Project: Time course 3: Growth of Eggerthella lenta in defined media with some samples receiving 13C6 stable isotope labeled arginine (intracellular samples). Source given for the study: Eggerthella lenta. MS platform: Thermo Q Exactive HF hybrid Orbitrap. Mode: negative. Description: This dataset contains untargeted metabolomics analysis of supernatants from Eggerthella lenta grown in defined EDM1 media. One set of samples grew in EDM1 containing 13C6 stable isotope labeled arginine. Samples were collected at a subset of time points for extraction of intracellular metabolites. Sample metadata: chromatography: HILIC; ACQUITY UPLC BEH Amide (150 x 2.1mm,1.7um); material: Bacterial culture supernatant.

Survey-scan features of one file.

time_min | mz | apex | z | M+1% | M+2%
6.93 | 203.1039 | 2.4e4 | - | - | -
6.93 | 114.0561 | 1.8e4 | - | - | -
6.93 | 141.0305 | 1.4e4 | - | - | -
6.94 | 213.0100 | 1.4e5 | - | - | -
6.94 | 116.9209 | 1.2e5 | - | - | -
6.94 | 275.0100 | 1.1e5 | - | - | -
6.94 | 321.0155 | 8.0e4 | - | - | -
6.94 | 186.0228 | 7.2e4 | - | - | -
6.94 | 299.1380 | 5.7e4 | - | - | -
6.94 | 276.0183 | 4.4e4 | - | - | -
6.94 | 176.0929 | 3.9e4 | - | - | -
6.94 | 490.0665 | 3.6e4 | - | - | -
6.94 | 278.0182 | 2.7e4 | - | - | -
6.94 | 404.1096 | 2.1e4 | - | - | -
6.94 | 103.9203 | 2.0e4 | - | - | -
6.94 | 404.9770 | 2.0e4 | - | - | -
6.94 | 316.1094 | 1.7e4 | - | - | -
6.94 | 381.9720 | 1.5e4 | - | - | -
6.95 | 360.0993 | 1.8e5 | 1 | 16 | -
6.95 | 230.0127 | 1.7e5 | - | - | -
6.95 | 215.9739 | 4.2e4 | - | - | -
6.95 | 491.1938 | 4.0e4 | 1 | 46 | -
6.95 | 148.0438 | 3.9e4 | - | - | -
6.95 | 231.0130 | 1.9e4 | - | - | -
6.95 | 488.9383 | 1.6e4 | - | - | -
6.95 | 363.1077 | 1.5e4 | - | - | -
6.95 | 145.9311 | 1.5e4 | - | - | -
6.97 | 128.9552 | 2.5e4 | - | - | -
6.98 | 130.0828 | 3.3e4 | - | - | -
6.99 | 130.1157 | 8.5e4 | - | - | -
6.99 | 130.0612 | 7.1e4 | - | - | -
6.99 | 454.7769 | 3.7e4 | - | - | -
6.99 | 128.0627 | 1.8e4 | - | - | -
7.00 | 538.7383 | 3.7e4 | - | - | -
7.00 | 372.8127 | 3.3e4 | - | - | -
7.00 | 456.7744 | 2.7e4 | - | - | -
7.00 | 540.7361 | 2.4e4 | - | - | -
7.00 | 624.6971 | 2.2e4 | - | - | -
7.03 | 91.0076 | 1.9e4 | - | - | -
7.04 | 115.9158 | 3.3e4 | - | - | -
